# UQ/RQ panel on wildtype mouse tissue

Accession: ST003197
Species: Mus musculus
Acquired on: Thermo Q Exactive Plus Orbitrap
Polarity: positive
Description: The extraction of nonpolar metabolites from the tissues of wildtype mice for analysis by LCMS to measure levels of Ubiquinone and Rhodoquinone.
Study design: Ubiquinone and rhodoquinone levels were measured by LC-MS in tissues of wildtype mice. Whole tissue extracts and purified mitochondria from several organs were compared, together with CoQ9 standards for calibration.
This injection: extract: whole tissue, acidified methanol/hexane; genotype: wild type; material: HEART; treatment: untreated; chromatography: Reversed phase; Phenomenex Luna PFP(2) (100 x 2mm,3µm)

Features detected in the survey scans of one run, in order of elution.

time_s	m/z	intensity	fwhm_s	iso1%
583	604.784	1.7e4	2	-
583	818.587	1.6e4	2	-
583	951.569	1.4e4	2	-
583	716.676	1.3e4	1	-
584	608.774	1.9e4	1	-
584	613.721	1.8e4	1	-
584	885.473	1.6e4	2	-
584	635.763	1.5e4	2	-
584	825.478	1.4e4	3	-
584	828.668	1.4e4	2	-
584	620.757	1.2e4	3	-
584	852.495	2.1e4	1	-
584	679.698	1.6e4	1	-
584	901.510	1.3e4	1	-
584	963.566	2.6e4	5	-
584	845.444	2.2e4	1	-
584	691.729	1.7e4	1	-
584	755.586	1.3e4	3	-
584	732.424	3.0e4	3	-
584	754.562	2.8e4	1	-
584	735.562	2.6e4	2	-
584	815.562	1.4e4	1	-
584	877.503	1.4e4	3	-
584	817.678	1.3e4	3	-
584	965.547	1.2e4	3	-
584	801.685	1.3e4	1	-
584	617.789	1.2e4	3	-
585	878.501	1.9e4	7	-
585	880.501	1.3e4	1	-
585	853.501	1.3e4	1	-
585	746.558	2.3e4	1	-
585	731.420	1.8e4	3	-
585	781.583	1.8e4	4	-
585	847.474	3.0e4	4	-
585	870.449	1.8e4	1	-
585	928.773	2.5e4	6	52
585	894.472	2.2e4	4	84
585	797.590	2.2e4	5	-
585	782.431	2.1e4	4	59
585	892.471	1.8e4	5	-
585	821.444	1.2e4	3	-
585	800.624	1.6e4	2	-
585	872.482	1.5e4	3	-
585	853.490	1.3e4	2	-
585	845.456	2.8e4	2	-
585	759.440	1.8e4	5	-
585	801.676	1.5e4	1	-
585	861.501	1.3e4	2	-
585	731.414	1.2e4	2	-
585	845.695	2.9e4	5	-
585	869.454	2.6e4	4	-
585	871.711	2.4e4	5	-
585	814.670	2.3e4	1	-
585	750.546	2.2e4	3	-
585	964.562	2.2e4	5	-
585	859.523	1.9e4	1	-
585	916.456	1.4e4	2	-
585	738.508	1.3e4	4	-
585	901.511	1.3e4	1	-
586	920.486	2.4e4	5	73
586	919.492	1.9e4	9	-
586	654.554	1.3e4	13	-
586	846.471	3.1e4	5	-
586	929.580	2.2e4	4	66
586	919.474	1.9e4	1	-
586	927.519	1.7e4	2	-
586	774.556	1.6e4	1	-
586	826.487	1.4e4	4	-
586	748.520	3.4e4	5	67
586	893.468	2.2e4	3	-
586	923.488	1.7e4	2	-
586	962.565	1.7e4	3	-
586	875.490	1.6e4	2	-
586	677.225	1.2e4	3	-
586	785.594	2.2e4	4	-
586	740.521	1.6e4	2	-
586	804.570	1.5e4	7	-
586	607.560	1.5e4	2	-
586	832.599	1.4e4	1	-
586	773.447	1.2e4	2	-
586	897.484	2.0e4	6	-
586	828.511	1.3e4	3	-
586	891.479	1.2e4	3	-
586	653.548	3.3e4	12	-
586	774.539	1.9e4	2	-
586	704.539	1.6e4	7	-
586	902.548	1.5e4	2	-
586	772.561	1.5e4	3	-
586	874.491	1.5e4	4	72
586	858.514	1.3e4	2	-
586	954.786	1.2e4	3	-
586	701.511	2.8e4	7	-
586	697.487	2.3e4	2	-
586	927.530	1.9e4	2	-
586	655.567	1.8e4	4	-
586	755.576	1.6e4	6	-
586	907.500	1.2e4	1	-
587	817.718	2.3e4	5	-
587	950.553	1.6e4	1	-
587	872.643	1.5e4	5	-
